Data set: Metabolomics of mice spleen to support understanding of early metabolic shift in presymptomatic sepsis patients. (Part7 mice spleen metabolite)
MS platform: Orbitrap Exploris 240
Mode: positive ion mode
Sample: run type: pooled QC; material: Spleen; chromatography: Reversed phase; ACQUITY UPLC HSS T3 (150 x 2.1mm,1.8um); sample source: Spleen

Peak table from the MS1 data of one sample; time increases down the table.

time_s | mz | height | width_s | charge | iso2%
284 | 653.609 | 3.0e5 | 3 | - | -
284 | 804.400 | 2.9e5 | 2 | - | -
284 | 718.871 | 2.7e5 | 3 | 2 | -
285 | 251.106 | 2.4e6 | 3 | - | -
285 | 86.096 | 1.8e6 | 3 | - | -
285 | 645.421 | 1.0e6 | 3 | 3 | -
285 | 343.209 | 9.6e5 | 2 | - | -
285 | 645.532 | 9.5e5 | 3 | 3 | -
285 | 829.825 | 6.6e5 | 3 | - | -
285 | 715.135 | 5.4e5 | 3 | - | -
285 | 829.680 | 5.3e5 | 3 | - | -
285 | 815.477 | 4.5e5 | 3 | 2 | -
285 | 396.222 | 4.4e5 | 3 | 1 | -
285 | 719.171 | 4.3e5 | 3 | - | -
285 | 255.132 | 4.3e5 | 2 | - | -
285 | 581.180 | 4.2e5 | 3 | - | -
285 | 643.722 | 4.1e5 | 4 | - | -
285 | 653.973 | 4.1e5 | 3 | - | -
285 | 676.440 | 3.9e5 | 3 | 3 | -
285 | 729.473 | 3.7e5 | 3 | - | -
285 | 830.112 | 3.6e5 | 3 | - | -
285 | 784.627 | 3.5e5 | 3 | 3 | -
285 | 653.702 | 3.1e5 | 4 | - | -
285 | 581.281 | 2.8e5 | 3 | - | -
285 | 669.617 | 2.7e5 | 3 | - | -
285 | 394.106 | 2.7e5 | 3 | - | -
285 | 811.727 | 2.6e5 | 3 | - | -
286 | 516.946 | 8.2e5 | 2 | 3 | -
286 | 424.217 | 5.8e5 | 2 | - | -
286 | 605.352 | 4.5e5 | 3 | - | -
286 | 669.528 | 3.0e5 | 2 | - | -
286 | 659.872 | 2.8e5 | 3 | - | -
286 | 742.229 | 2.7e5 | 3 | - | -
287 | 286.187 | 1.1e6 | 3 | - | -
287 | 487.251 | 1.0e6 | 3 | - | -
287 | 219.712 | 6.6e5 | 3 | - | -
287 | 208.653 | 4.8e5 | 3 | - | -
287 | 647.089 | 2.7e5 | 3 | 3 | -
288 | 303.145 | 2.5e6 | 3 | 1 | -
288 | 238.124 | 8.2e5 | 3 | - | -
